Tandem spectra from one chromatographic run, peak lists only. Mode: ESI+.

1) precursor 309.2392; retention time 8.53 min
mass=309.238;height=100
mass=267.150;height=9
mass=113.057;height=9
mass=107.048;height=8
mass=289.199;height=8
mass=249.163;height=8
mass=290.198;height=8
mass=192.971;height=7
mass=213.058;height=7
mass=148.932;height=7
mass=153.933;height=7
mass=125.097;height=6
mass=282.136;height=6
mass=183.898;height=6
mass=177.172;height=5
mass=285.842;height=5
mass=307.223;height=5
mass=250.805;height=4
mass=307.260;height=4
mass=184.070;height=3

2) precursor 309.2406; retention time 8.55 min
mass=258.864;height=100
mass=83.086;height=83
mass=135.114;height=57
mass=270.943;height=57
mass=157.992;height=52
mass=215.041;height=52
mass=221.101;height=48
mass=159.077;height=47
mass=170.086;height=46
mass=247.242;height=46
mass=104.106;height=44
mass=169.902;height=44
mass=262.137;height=43
mass=109.099;height=42
mass=223.110;height=42
mass=307.259;height=42
mass=228.135;height=39
mass=229.077;height=39
mass=132.992;height=38
mass=175.144;height=37
mass=218.868;height=37
mass=281.211;height=36
mass=125.097;height=35
mass=198.980;height=35
mass=203.021;height=35
mass=235.135;height=33
mass=159.118;height=31
mass=172.955;height=31
mass=189.124;height=31
mass=119.015;height=30
mass=234.910;height=30
mass=202.878;height=28
mass=307.187;height=28
mass=181.194;height=27
mass=137.131;height=26
mass=177.087;height=25

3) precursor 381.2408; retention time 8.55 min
mass=381.244;height=100
mass=345.275;height=10
mass=292.089;height=9
mass=198.989;height=9
mass=195.169;height=8
mass=85.065;height=8
mass=241.070;height=8
mass=263.125;height=8
mass=124.999;height=8
mass=340.362;height=8
mass=258.950;height=7
mass=196.870;height=7
mass=379.155;height=7
mass=89.056;height=7
mass=159.113;height=7
mass=356.135;height=7
mass=251.209;height=6
mass=348.138;height=6
mass=91.054;height=6
mass=127.076;height=6
mass=129.064;height=6
mass=136.119;height=6
mass=363.323;height=6
mass=177.986;height=6
mass=245.172;height=6
mass=309.848;height=6
mass=317.243;height=6
mass=379.250;height=6
mass=163.110;height=6
mass=321.024;height=6
mass=80.945;height=5
mass=118.942;height=5
mass=133.085;height=5
mass=214.026;height=5
mass=338.341;height=5
mass=359.179;height=5

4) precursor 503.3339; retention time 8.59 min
mass=503.336;height=100
mass=501.330;height=23
mass=245.997;height=17
mass=353.206;height=15
mass=501.397;height=15
mass=279.226;height=15
mass=305.235;height=15
mass=211.118;height=14
mass=124.998;height=13
mass=109.100;height=13
mass=184.069;height=13
mass=389.275;height=13
mass=187.110;height=13
mass=185.111;height=12
mass=195.103;height=12
mass=115.049;height=11
mass=205.156;height=11
mass=404.803;height=11
mass=482.297;height=11
mass=233.156;height=10
mass=270.285;height=10
mass=83.083;height=10
mass=136.929;height=10
mass=267.150;height=10
mass=471.151;height=10
mass=289.160;height=10
mass=334.213;height=10
mass=155.082;height=9
mass=163.147;height=9
mass=209.155;height=9
mass=215.178;height=9
mass=297.271;height=9
mass=113.064;height=9
mass=181.123;height=9
mass=333.355;height=9
mass=341.182;height=9

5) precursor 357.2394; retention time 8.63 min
mass=357.242;height=100
mass=344.141;height=11
mass=332.272;height=10
mass=143.094;height=9
mass=262.253;height=9
mass=291.281;height=9
mass=79.000;height=8
mass=194.157;height=8
mass=165.091;height=7
mass=203.058;height=7
mass=189.159;height=6
mass=353.749;height=6
mass=117.034;height=6
mass=137.129;height=6
mass=155.085;height=6
mass=188.182;height=6
mass=237.184;height=6
mass=151.108;height=6
mass=268.067;height=5
mass=95.087;height=5
mass=98.983;height=5
mass=231.208;height=5
mass=259.014;height=5
mass=319.263;height=5
mass=185.111;height=5
mass=254.143;height=5
mass=187.114;height=5
mass=355.288;height=5
mass=261.957;height=4
mass=337.020;height=4
mass=215.173;height=4
mass=262.831;height=4
mass=274.845;height=4
mass=168.193;height=3
mass=314.814;height=3

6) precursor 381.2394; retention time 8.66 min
mass=381.243;height=100
mass=363.311;height=15
mass=379.341;height=9
mass=275.178;height=9
mass=335.296;height=9
mass=379.268;height=9
mass=182.106;height=7
mass=239.092;height=7
mass=111.114;height=6
mass=208.815;height=6
mass=253.162;height=6
mass=363.165;height=6
mass=205.127;height=6
mass=168.106;height=5
mass=209.074;height=5
mass=262.760;height=5
mass=340.174;height=5
mass=142.918;height=5
mass=319.232;height=5
mass=379.312;height=5
mass=107.059;height=5
mass=236.233;height=5
mass=191.137;height=5
mass=364.313;height=5
mass=233.018;height=4
mass=321.998;height=4
mass=379.231;height=4
mass=217.139;height=4
mass=293.145;height=4
mass=333.273;height=4
mass=349.124;height=4
mass=259.082;height=4
mass=361.304;height=3
mass=345.273;height=3
mass=245.077;height=3

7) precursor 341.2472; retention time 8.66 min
mass=341.251;height=100
mass=123.118;height=26
mass=159.010;height=20
mass=194.065;height=19
mass=199.144;height=18
mass=173.131;height=18
mass=305.280;height=16
mass=149.122;height=15
mass=141.065;height=15
mass=175.111;height=15
mass=153.098;height=14
mass=182.916;height=14
mass=235.153;height=14
mass=121.102;height=13
mass=263.184;height=13
mass=306.223;height=13
mass=135.111;height=13
mass=207.099;height=13
mass=284.271;height=13
mass=301.149;height=13
mass=115.055;height=12
mass=143.045;height=12
mass=171.112;height=12
mass=177.124;height=12
mass=181.103;height=12
mass=183.984;height=12
mass=197.139;height=12
mass=131.085;height=12
mass=322.818;height=12
mass=79.054;height=12
mass=91.052;height=12
mass=163.147;height=12
mass=207.148;height=12
mass=309.228;height=11
mass=195.138;height=11
mass=264.273;height=11

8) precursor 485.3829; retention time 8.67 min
mass=467.373;height=100
mass=465.352;height=65
mass=483.373;height=64
mass=291.228;height=61
mass=447.352;height=57
mass=273.220;height=52
mass=483.304;height=50
mass=482.348;height=46
mass=411.337;height=41
mass=184.073;height=40
mass=195.107;height=40
mass=227.115;height=40
mass=219.116;height=37
mass=403.355;height=36
mass=133.102;height=35
mass=177.125;height=35
mass=223.166;height=35
mass=135.118;height=34
mass=137.096;height=34
mass=446.355;height=34
mass=469.376;height=34
mass=413.293;height=33
mass=95.080;height=33
mass=206.131;height=32
mass=273.275;height=32
mass=139.109;height=31
mass=201.131;height=31
mass=383.331;height=31
mass=309.166;height=29
mass=352.034;height=29
mass=100.079;height=29
mass=176.969;height=29
mass=139.076;height=28
mass=141.128;height=28
mass=264.229;height=27
mass=98.988;height=27

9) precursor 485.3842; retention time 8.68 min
mass=449.359;height=100
mass=483.316;height=98
mass=483.373;height=93
mass=184.073;height=83
mass=149.093;height=81
mass=465.347;height=78
mass=404.362;height=75
mass=429.330;height=70
mass=223.168;height=65
mass=431.359;height=65
mass=482.347;height=60
mass=137.132;height=59
mass=291.235;height=59
mass=413.358;height=54
mass=467.371;height=54
mass=95.083;height=47
mass=171.141;height=44
mass=243.191;height=42
mass=151.150;height=41
mass=471.354;height=40
mass=187.082;height=40
mass=225.189;height=40
mass=121.103;height=39
mass=167.141;height=39
mass=185.881;height=38
mass=447.349;height=36
mass=448.349;height=36
mass=367.201;height=35
mass=202.162;height=35
mass=395.296;height=35
mass=224.141;height=34
mass=403.360;height=34
mass=431.204;height=34
mass=397.343;height=33
mass=407.347;height=33
mass=411.230;height=33

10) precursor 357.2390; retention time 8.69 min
mass=357.239;height=100
mass=355.284;height=15
mass=242.946;height=11
mass=82.071;height=9
mass=318.251;height=8
mass=118.920;height=8
mass=97.066;height=7
mass=275.188;height=7
mass=342.262;height=7
mass=93.073;height=7
mass=214.201;height=7
mass=216.864;height=7
mass=282.207;height=7
mass=273.000;height=7
mass=340.235;height=7
mass=205.053;height=7
mass=338.277;height=6
mass=319.270;height=6
mass=319.305;height=6
mass=286.264;height=6
mass=321.143;height=5
mass=324.179;height=5
mass=123.044;height=5
mass=127.101;height=5
mass=156.096;height=5
mass=355.418;height=5
mass=284.120;height=5
mass=320.270;height=5
mass=273.257;height=5
mass=355.325;height=4
mass=339.281;height=4
mass=207.029;height=4
mass=337.275;height=4
mass=155.000;height=3
mass=352.766;height=3

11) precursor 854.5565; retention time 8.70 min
mass=184.073;height=100
mass=124.999;height=13
mass=185.075;height=11
mass=818.523;height=9
mass=836.532;height=9
mass=838.535;height=8
mass=800.523;height=6
mass=820.548;height=5
mass=854.561;height=5
mass=851.580;height=5
mass=670.442;height=4
mass=657.165;height=4
mass=86.098;height=3
mass=129.102;height=3
mass=728.458;height=3
mass=104.096;height=3
mass=819.534;height=3

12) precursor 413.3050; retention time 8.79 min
mass=413.308;height=100
mass=163.112;height=16
mass=367.303;height=16
mass=316.163;height=13
mass=393.253;height=13
mass=371.755;height=11
mass=187.121;height=11
mass=161.093;height=11
mass=395.301;height=10
mass=337.204;height=10
mass=81.073;height=10
mass=139.109;height=9
mass=147.118;height=9
mass=168.143;height=9
mass=375.304;height=9
mass=109.101;height=9
mass=117.069;height=9
mass=119.087;height=9
mass=397.319;height=8
mass=97.064;height=8
mass=170.103;height=8
mass=227.013;height=8
mass=268.174;height=8
mass=181.119;height=8
mass=199.107;height=8
mass=354.315;height=8
mass=411.366;height=8
mass=107.082;height=8
mass=353.239;height=8
mass=184.071;height=8
mass=196.144;height=8
mass=217.194;height=7
mass=229.027;height=7
mass=231.122;height=7
mass=350.249;height=7
mass=166.978;height=7

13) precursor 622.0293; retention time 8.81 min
mass=622.029;height=100
mass=619.441;height=12
mass=287.947;height=8
mass=475.994;height=7
mass=305.251;height=7
mass=620.420;height=6
mass=165.090;height=6
mass=558.018;height=5
mass=353.962;height=5
mass=274.936;height=5
mass=558.046;height=5
mass=561.342;height=5
mass=167.934;height=4
mass=206.966;height=4
mass=351.957;height=4
mass=607.472;height=4
mass=282.069;height=4
mass=602.285;height=4
mass=201.167;height=3
mass=335.259;height=3
mass=426.818;height=3
mass=601.444;height=3
mass=459.264;height=3
mass=199.028;height=3
mass=202.974;height=3
mass=495.441;height=3
mass=546.224;height=3
mass=574.357;height=3
mass=619.279;height=3
mass=145.054;height=3
mass=184.071;height=3
mass=352.959;height=3
mass=406.379;height=3
mass=470.811;height=3
mass=496.137;height=3
mass=113.024;height=3

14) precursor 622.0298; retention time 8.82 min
mass=622.028;height=100
mass=184.074;height=22
mass=619.442;height=9
mass=540.006;height=9
mass=227.918;height=7
mass=228.918;height=7
mass=254.928;height=7
mass=456.268;height=7
mass=246.923;height=6
mass=290.924;height=5
mass=245.938;height=5
mass=583.396;height=5
mass=553.715;height=5
mass=193.975;height=5
mass=201.965;height=5
mass=135.118;height=4
mass=571.415;height=4
mass=589.381;height=4
mass=300.148;height=4
mass=389.048;height=4
mass=217.982;height=4
mass=346.895;height=4
mass=350.242;height=4
mass=566.662;height=4
mass=221.937;height=4
mass=276.232;height=4
mass=312.925;height=4
mass=455.974;height=4
mass=175.150;height=4
mass=183.033;height=4
mass=455.761;height=4
mass=472.267;height=4
mass=154.078;height=4
mass=311.944;height=4
mass=601.437;height=4
mass=620.430;height=4

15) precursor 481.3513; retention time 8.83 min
mass=479.369;height=100
mass=481.349;height=77
mass=445.330;height=34
mass=184.075;height=30
mass=339.246;height=27
mass=447.344;height=25
mass=466.369;height=22
mass=479.216;height=19
mass=277.218;height=17
mass=279.246;height=17
mass=153.049;height=16
mass=281.176;height=16
mass=87.044;height=16
mass=343.259;height=15
mass=112.055;height=15
mass=333.283;height=15
mass=338.238;height=15
mass=347.223;height=15
mass=410.752;height=15
mass=322.857;height=14
mass=463.331;height=14
mass=420.361;height=14
mass=435.296;height=14
mass=239.161;height=13
mass=315.246;height=13
mass=293.155;height=13
mass=339.069;height=13
mass=444.809;height=13
mass=461.272;height=13
mass=246.982;height=12
mass=267.179;height=12
mass=329.315;height=12
mass=363.272;height=12
mass=446.339;height=12
mass=124.998;height=12
mass=176.114;height=12

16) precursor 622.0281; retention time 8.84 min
mass=622.029;height=100
mass=184.072;height=14
mass=477.995;height=9
mass=127.076;height=9
mass=619.438;height=8
mass=309.952;height=7
mass=165.093;height=6
mass=351.957;height=6
mass=475.998;height=6
mass=179.145;height=6
mass=393.982;height=6
mass=565.377;height=6
mass=620.428;height=6
mass=245.932;height=6
mass=299.119;height=6
mass=583.380;height=6
mass=169.102;height=6
mass=574.323;height=5
mass=177.101;height=5
mass=182.081;height=5
mass=342.705;height=5
mass=477.255;height=5
mass=104.107;height=5
mass=229.919;height=5
mass=287.953;height=5
mass=307.272;height=5
mass=543.258;height=5
mass=353.212;height=5
mass=150.959;height=5
mass=478.983;height=5
mass=295.136;height=5
mass=478.051;height=5
mass=559.426;height=5
mass=555.116;height=4
mass=182.967;height=4
mass=285.134;height=4

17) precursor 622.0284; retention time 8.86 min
mass=622.028;height=100
mass=540.015;height=12
mass=269.936;height=11
mass=248.922;height=8
mass=290.925;height=8
mass=583.382;height=8
mass=274.931;height=8
mass=413.980;height=8
mass=477.982;height=8
mass=475.993;height=5
mass=229.913;height=5
mass=619.436;height=5
mass=566.384;height=5
mass=207.114;height=4
mass=201.991;height=4
mass=407.279;height=4
mass=232.917;height=4
mass=272.939;height=4
mass=351.971;height=4
mass=237.240;height=4
mass=449.382;height=4
mass=228.906;height=4
mass=358.243;height=4
mass=353.961;height=4
mass=620.426;height=4
mass=184.963;height=3
mass=186.964;height=3
mass=559.077;height=3
mass=222.970;height=3
mass=240.097;height=3
mass=173.150;height=3
mass=237.057;height=3
mass=323.197;height=3
mass=339.247;height=3
mass=372.223;height=3
mass=183.113;height=3

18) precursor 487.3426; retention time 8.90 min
mass=487.342;height=100
mass=485.327;height=57
mass=291.233;height=27
mass=184.074;height=26
mass=471.359;height=17
mass=375.258;height=12
mass=473.360;height=12
mass=239.128;height=12
mass=281.246;height=12
mass=199.148;height=11
mass=468.763;height=11
mass=181.095;height=10
mass=299.268;height=10
mass=335.217;height=10
mass=159.114;height=10
mass=264.031;height=10
mass=222.195;height=10
mass=397.755;height=10
mass=152.009;height=9
mass=313.216;height=9
mass=329.243;height=9
mass=433.739;height=9
mass=197.091;height=9
mass=431.354;height=9
mass=184.950;height=9
mass=431.043;height=9
mass=279.268;height=8
mass=448.998;height=8
mass=128.116;height=8
mass=198.993;height=8
mass=343.239;height=8
mass=218.111;height=8
mass=301.901;height=8
mass=421.388;height=8
mass=460.219;height=8
mass=485.107;height=8

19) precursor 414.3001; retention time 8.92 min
mass=414.300;height=100
mass=76.038;height=76
mass=339.273;height=41
mass=184.074;height=34
mass=371.264;height=23
mass=131.083;height=22
mass=139.108;height=21
mass=337.204;height=20
mass=321.261;height=19
mass=412.200;height=18
mass=188.152;height=18
mass=183.132;height=17
mass=358.227;height=17
mass=155.084;height=17
mass=181.091;height=17
mass=181.157;height=17
mass=281.244;height=16
mass=385.274;height=16
mass=339.225;height=15
mass=159.043;height=15
mass=159.113;height=15
mass=412.240;height=14
mass=362.262;height=14
mass=363.303;height=14
mass=396.771;height=14
mass=411.199;height=14
mass=300.200;height=13
mass=352.256;height=13
mass=357.242;height=13
mass=76.019;height=13
mass=100.951;height=13
mass=105.071;height=13
mass=119.085;height=13
mass=173.094;height=13
mass=180.955;height=13
mass=199.168;height=13

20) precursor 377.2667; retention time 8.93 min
mass=377.265;height=100
mass=102.082;height=10
mass=195.118;height=10
mass=357.284;height=9
mass=309.885;height=7
mass=213.163;height=7
mass=89.059;height=6
mass=83.051;height=6
mass=155.094;height=6
mass=375.246;height=6
mass=196.124;height=6
mass=237.020;height=6
mass=374.751;height=6
mass=186.138;height=6
mass=117.073;height=5
mass=184.072;height=5
mass=309.085;height=5
mass=329.260;height=5
mass=191.065;height=5
mass=341.146;height=5
mass=81.069;height=5
mass=91.106;height=5
mass=361.277;height=5
mass=163.961;height=4
mass=274.182;height=4
mass=169.103;height=4
mass=291.224;height=4
mass=89.040;height=4
mass=115.052;height=4
mass=185.099;height=4
mass=343.263;height=4
mass=339.215;height=4
mass=368.352;height=4
mass=95.086;height=4
mass=219.136;height=4
mass=255.175;height=4

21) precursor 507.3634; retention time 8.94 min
mass=507.366;height=100
mass=505.349;height=51
mass=504.397;height=15
mass=390.761;height=14
mass=228.092;height=13
mass=448.138;height=13
mass=488.329;height=12
mass=491.383;height=12
mass=312.243;height=12
mass=223.102;height=11
mass=357.115;height=11
mass=461.399;height=10
mass=317.237;height=10
mass=239.116;height=10
mass=333.241;height=10
mass=474.379;height=10
mass=490.361;height=10
mass=231.045;height=9
mass=336.227;height=9
mass=458.265;height=9
mass=501.829;height=9
mass=195.110;height=9
mass=408.785;height=9
mass=463.380;height=9
mass=113.094;height=9
mass=125.001;height=9
mass=184.075;height=9
mass=281.103;height=9
mass=339.254;height=9
mass=413.340;height=9
mass=498.288;height=9
mass=139.115;height=8
mass=319.015;height=8
mass=489.363;height=8
mass=281.182;height=8
mass=457.358;height=8

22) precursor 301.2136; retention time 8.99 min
mass=301.215;height=100
mass=280.182;height=15
mass=123.981;height=13
mass=215.111;height=13
mass=193.012;height=12
mass=101.053;height=11
mass=257.189;height=11
mass=172.127;height=11
mass=207.135;height=11
mass=241.075;height=11
mass=226.893;height=11
mass=267.207;height=10
mass=161.133;height=10
mass=285.221;height=10
mass=299.227;height=10
mass=139.143;height=9
mass=217.000;height=9
mass=91.052;height=9
mass=239.176;height=9
mass=284.293;height=9
mass=163.151;height=8
mass=254.170;height=8
mass=268.099;height=7
mass=297.313;height=7
mass=247.169;height=7
mass=84.092;height=7
mass=284.261;height=6
mass=193.870;height=6
mass=267.898;height=6
mass=299.183;height=5

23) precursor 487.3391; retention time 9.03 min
mass=487.341;height=100
mass=467.368;height=7
mass=431.351;height=7
mass=291.230;height=5
mass=485.334;height=5
mass=471.344;height=4
mass=466.365;height=3
mass=153.123;height=3
mass=468.380;height=3
mass=449.368;height=3
mass=405.331;height=3
mass=355.215;height=3
mass=319.262;height=2
mass=133.097;height=2
mass=281.247;height=2
mass=485.305;height=2
mass=372.275;height=2
mass=473.368;height=2
mass=275.197;height=2
mass=309.259;height=2
mass=415.331;height=2
mass=388.336;height=2
mass=445.219;height=2
mass=485.110;height=2
mass=85.099;height=2
mass=278.233;height=2
mass=430.324;height=2
mass=233.194;height=2
mass=426.099;height=2
mass=311.236;height=2
mass=153.090;height=2
mass=373.275;height=2
mass=450.345;height=2
mass=140.902;height=2
mass=247.203;height=2
mass=276.210;height=2

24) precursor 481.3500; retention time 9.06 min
mass=481.353;height=100
mass=479.328;height=40
mass=339.252;height=36
mass=375.181;height=25
mass=429.341;height=24
mass=433.360;height=23
mass=263.048;height=22
mass=478.347;height=22
mass=221.152;height=19
mass=281.253;height=18
mass=133.101;height=16
mass=127.115;height=16
mass=467.381;height=15
mass=98.985;height=14
mass=184.074;height=14
mass=263.225;height=14
mass=148.119;height=13
mass=292.055;height=13
mass=401.352;height=13
mass=199.166;height=12
mass=397.321;height=12
mass=95.083;height=11
mass=157.088;height=11
mass=175.145;height=11
mass=405.348;height=11
mass=179.174;height=11
mass=308.254;height=11
mass=359.325;height=11
mass=299.140;height=11
mass=445.286;height=10
mass=99.079;height=10
mass=218.026;height=10
mass=323.234;height=10
mass=449.372;height=10
mass=464.360;height=10
mass=195.067;height=10

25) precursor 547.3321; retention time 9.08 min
mass=375.172;height=100
mass=487.297;height=93
mass=263.046;height=54
mass=319.108;height=48
mass=431.234;height=33
mass=488.298;height=28
mass=376.176;height=23
mass=509.280;height=19
mass=264.051;height=9
mass=432.241;height=8
mass=320.111;height=8
mass=489.295;height=6
mass=184.073;height=6
mass=510.280;height=4
mass=505.312;height=4

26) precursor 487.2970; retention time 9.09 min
mass=375.173;height=100
mass=431.236;height=93
mass=487.298;height=79
mass=263.047;height=58
mass=319.110;height=43
mass=432.241;height=29
mass=376.176;height=22
mass=281.249;height=10
mass=264.048;height=9
mass=320.112;height=9
mass=485.322;height=6
mass=299.258;height=5
mass=184.071;height=4
mass=263.239;height=4
mass=183.080;height=3

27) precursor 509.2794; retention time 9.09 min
mass=509.282;height=100
mass=507.368;height=46
mass=339.243;height=10
mass=184.074;height=7
mass=227.127;height=5
mass=453.219;height=4
mass=340.267;height=4
mass=445.366;height=4
mass=491.370;height=4
mass=455.212;height=3
mass=507.276;height=3
mass=493.388;height=3
mass=186.929;height=2
mass=397.156;height=2
mass=291.086;height=2
mass=494.398;height=2
mass=434.158;height=2
mass=91.054;height=2
mass=297.694;height=2
mass=185.081;height=2
mass=488.341;height=2
mass=297.244;height=2
mass=489.357;height=2
mass=133.101;height=2
mass=337.229;height=2
mass=447.282;height=2
mass=132.085;height=2
mass=195.138;height=2
mass=163.112;height=2
mass=301.220;height=2
mass=97.063;height=2
mass=263.105;height=2
mass=138.138;height=2
mass=339.178;height=2
mass=395.230;height=2
mass=447.209;height=2

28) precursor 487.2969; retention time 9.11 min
mass=431.236;height=100
mass=487.299;height=84
mass=375.172;height=82
mass=263.047;height=64
mass=319.109;height=55
mass=432.239;height=36
mass=376.174;height=23
mass=320.113;height=10
mass=485.325;height=9
mass=281.247;height=9
mass=264.050;height=6
mass=299.255;height=6
mass=377.173;height=5
mass=485.113;height=5
mass=300.258;height=5
mass=183.080;height=4
mass=263.235;height=3
mass=184.073;height=3

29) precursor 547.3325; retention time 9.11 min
mass=487.298;height=100
mass=375.172;height=74
mass=319.108;height=44
mass=263.047;height=40
mass=431.235;height=38
mass=488.302;height=31
mass=376.176;height=20
mass=432.238;height=12
mass=509.282;height=10
mass=184.073;height=10
mass=320.110;height=8
mass=489.310;height=6
mass=264.051;height=4
mass=245.032;height=4
mass=104.105;height=3
mass=183.082;height=3
mass=510.274;height=3
mass=545.375;height=3

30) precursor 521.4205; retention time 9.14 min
mass=521.422;height=100
mass=184.072;height=78
mass=347.297;height=52
mass=104.107;height=44
mass=207.173;height=32
mass=519.362;height=29
mass=501.401;height=28
mass=483.308;height=27
mass=371.287;height=24
mass=189.006;height=24
mass=251.192;height=23
mass=504.398;height=23
mass=279.227;height=22
mass=184.988;height=21
mass=105.108;height=20
mass=486.384;height=20
mass=184.129;height=19
mass=369.316;height=19
mass=406.225;height=19
mass=312.287;height=19
mass=373.237;height=19
mass=475.377;height=19
mass=477.393;height=19
mass=332.149;height=18
mass=479.266;height=17
mass=334.746;height=17
mass=507.415;height=17
mass=484.369;height=17
mass=109.091;height=16
mass=137.095;height=16
mass=137.129;height=16
mass=169.117;height=16
mass=348.290;height=16
mass=280.237;height=16
mass=387.327;height=16
mass=80.058;height=15

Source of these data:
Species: Homo sapiens
Instrument: maXis 4G
Preparation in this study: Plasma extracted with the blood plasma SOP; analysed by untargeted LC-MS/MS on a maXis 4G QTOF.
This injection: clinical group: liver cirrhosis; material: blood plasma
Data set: Nobel twin study blood plasma
Accession: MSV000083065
